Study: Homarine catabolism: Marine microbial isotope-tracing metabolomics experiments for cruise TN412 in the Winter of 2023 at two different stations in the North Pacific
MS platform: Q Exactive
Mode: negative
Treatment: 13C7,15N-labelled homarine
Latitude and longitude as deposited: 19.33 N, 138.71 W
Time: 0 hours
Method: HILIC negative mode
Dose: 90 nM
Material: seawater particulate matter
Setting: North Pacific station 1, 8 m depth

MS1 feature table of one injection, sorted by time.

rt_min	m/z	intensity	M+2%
16.24	99.044	2.1e4	-
16.25	252.921	3.7e4	-
16.25	61.009	3.7e4	-
16.25	141.966	3.2e4	-
16.27	177.933	2.8e4	-
16.27	120.971	2.7e4	-
16.27	165.019	2.3e4	-
16.29	123.901	5.1e4	-
16.29	88.003	2.6e4	-
16.29	143.071	2.5e4	-
16.30	164.895	3.1e4	-
16.32	112.985	2.8e4	-
16.32	107.049	2.3e4	-
16.34	214.934	2.7e4	-
16.35	240.871	1.3e5	-
16.35	237.871	9.8e4	-
16.35	61.017	7.4e4	-
16.35	236.870	5.2e4	-
16.35	222.915	3.7e4	-
16.35	386.034	3.2e4	-
16.35	158.892	2.8e4	-
16.37	234.872	8.6e4	-
16.37	71.013	3.7e4	-
16.38	242.873	6.5e4	-
16.38	156.894	4.2e4	-
16.38	178.929	3.3e4	-
16.40	239.872	6.4e4	-
16.40	61.027	5.9e4	-
16.42	238.870	1.0e5	-
16.42	162.893	5.8e4	-
16.43	160.892	4.6e4	-
16.43	159.893	4.0e4	-
16.45	98.966	5.7e4	-
16.46	61.002	2.2e5	-
16.49	107.035	1.3e5	-
16.49	112.998	1.1e5	-
16.49	132.056	9.3e4	-
16.51	214.080	2.0e5	-
16.51	210.059	1.4e5	-
16.51	212.017	5.6e4	-
16.51	90.009	3.5e4	-
16.51	166.957	2.8e4	-
16.51	196.928	2.1e4	-
16.51	282.897	2.1e4	-
16.53	100.985	8.8e4	-
16.54	184.938	6.6e4	-
16.54	226.888	2.8e4	-
16.56	61.002	1.6e5	-
16.56	123.972	2.6e4	-
16.57	136.891	2.5e4	-
16.59	283.638	4.9e4	-
16.59	138.937	4.8e4	-
16.59	195.906	2.1e4	-
16.61	61.027	7.3e4	-
16.62	212.132	4.8e4	-
16.62	228.070	3.7e4	-
16.62	135.970	3.2e4	-
16.64	242.904	6.5e4	-
16.64	98.965	4.2e4	-
16.64	212.019	3.9e4	-
16.64	133.032	2.4e4	-
16.67	211.278	3.6e4	-
16.67	96.976	3.3e4	-
16.67	173.977	2.8e4	-
16.68	61.017	1.1e5	-
16.70	61.027	6.7e4	-
16.70	283.629	3.8e4	-
16.70	82.960	3.0e4	-
16.70	96.008	3.0e4	-
16.70	172.970	2.9e4	-
16.71	83.024	1.6e5	-
16.71	114.933	8.6e4	-
16.71	165.019	2.5e4	-
16.73	98.965	4.9e4	-
16.73	212.876	3.9e4	-
16.75	274.916	3.9e4	-
16.75	120.056	3.6e4	-
16.75	282.897	3.5e4	-
16.76	214.082	1.7e5	-
16.76	109.040	1.4e5	-
16.76	100.985	8.6e4	-
16.76	91.029	8.5e4	-
16.76	92.024	6.5e4	-
16.76	80.011	3.7e4	-
16.76	135.970	2.9e4	-
16.76	136.051	2.8e4	-
16.76	118.040	2.3e4	-
16.78	68.013	7.7e4	-
16.78	145.051	4.5e4	-
16.81	93.008	3.6e4	-
16.82	98.966	5.2e4	-
16.82	222.915	3.1e4	-
16.82	134.035	2.8e4	-
16.86	141.001	9.2e4	-
16.86	195.906	2.8e4	-
16.87	107.049	3.0e4	-
16.89	141.965	3.8e4	-
16.92	112.985	4.6e4	-
16.93	212.017	3.8e4	-
16.93	240.946	3.2e4	-
16.93	137.035	2.1e4	-
16.95	214.081	1.2e5	-
16.97	174.974	5.5e4	-
16.97	71.013	4.9e4	-
16.97	173.977	3.7e4	-
16.98	256.237	3.4e4	-
16.98	252.921	2.2e4	-
17.01	107.035	1.3e5	-
17.01	61.027	6.9e4	-
17.03	93.017	2.8e4	-
17.04	158.993	3.1e4	-
17.04	136.942	2.9e4	-
17.04	136.891	2.4e4	-
17.06	98.966	4.1e4	-
17.07	215.010	3.9e4	-
17.07	114.935	3.6e4	-
17.07	210.908	3.1e4	-
17.09	322.919	4.1e4	-
17.09	86.024	3.9e4	-
17.09	123.972	2.6e4	-
17.12	214.934	6.4e4	-
17.12	61.027	5.8e4	-
17.14	76.969	1.0e5	-
17.14	304.921	2.6e4	-
17.15	61.036	5.5e4	-
17.15	169.098	4.9e4	-
17.15	172.970	3.2e4	-
17.15	165.040	2.0e4	-
17.15	133.032	1.8e4	-
17.17	61.001	1.8e5	-
17.17	78.918	3.8e4	-
17.18	191.975	4.9e4	-
17.18	142.962	4.1e4	-
17.18	156.908	2.7e4	-
17.20	249.150	2.8e4	-
17.22	156.939	4.2e4	-
17.22	136.942	2.5e4	-
17.23	118.926	5.0e4	-
17.23	226.887	3.4e4	-
17.25	141.001	9.2e4	-
17.25	122.035	3.4e4	-
17.28	93.008	2.6e4	-
17.28	95.975	2.5e4	-
17.29	157.011	4.5e4	-
17.31	92.024	5.7e4	-
17.31	82.029	4.4e4	-
17.31	120.056	3.4e4	-
17.33	123.901	3.3e4	-
17.34	68.013	6.5e4	-
17.34	141.966	3.3e4	-
17.36	61.017	1.1e5	-
17.37	112.985	4.0e4	-
17.37	199.170	3.6e4	-
17.37	112.998	3.1e4	-
17.40	109.040	1.8e5	-
17.40	91.029	1.5e5	-
17.40	107.035	1.4e5	-
17.40	132.056	1.0e5	-
17.40	238.949	8.8e4	-
17.40	61.036	8.2e4	-
17.40	61.027	6.4e4	-
17.40	105.045	5.6e4	-
17.40	134.960	5.0e4	-
17.40	136.051	4.4e4	-
17.40	134.035	4.2e4	-
17.40	283.629	4.0e4	-
17.40	148.051	3.9e4	-
17.40	228.070	3.2e4	-
17.40	252.921	2.6e4	-
17.42	214.081	1.6e5	-
17.42	86.024	4.9e4	-
17.42	166.957	4.9e4	-
17.42	143.071	2.8e4	-
17.44	280.906	5.6e4	-
17.44	99.019	3.0e4	-
17.45	83.024	1.4e5	-
17.45	203.928	2.2e4	-
17.48	61.017	2.0e5	-
17.50	92.049	1.3e5	-
17.50	61.004	6.0e4	-
17.52	76.990	1.5e5	-
17.52	107.049	3.3e4	-
17.52	215.010	3.3e4	-
17.52	116.079	2.8e4	-
17.53	121.029	1.6e5	-
17.53	82.040	3.0e4	-
17.53	181.958	2.9e4	-
17.55	165.019	2.2e5	-
17.55	212.018	4.5e4	-
17.56	102.055	5.6e4	-
17.56	80.011	2.9e4	-
17.58	199.170	3.7e4	-
17.58	188.939	2.9e4	-
17.59	162.959	5.2e4	-
17.61	90.009	3.9e4	-
17.63	142.962	4.2e4	-
17.64	256.947	6.4e4	-
17.64	114.985	2.1e4	-
17.66	83.024	1.1e5	-
17.67	214.080	1.3e5	-
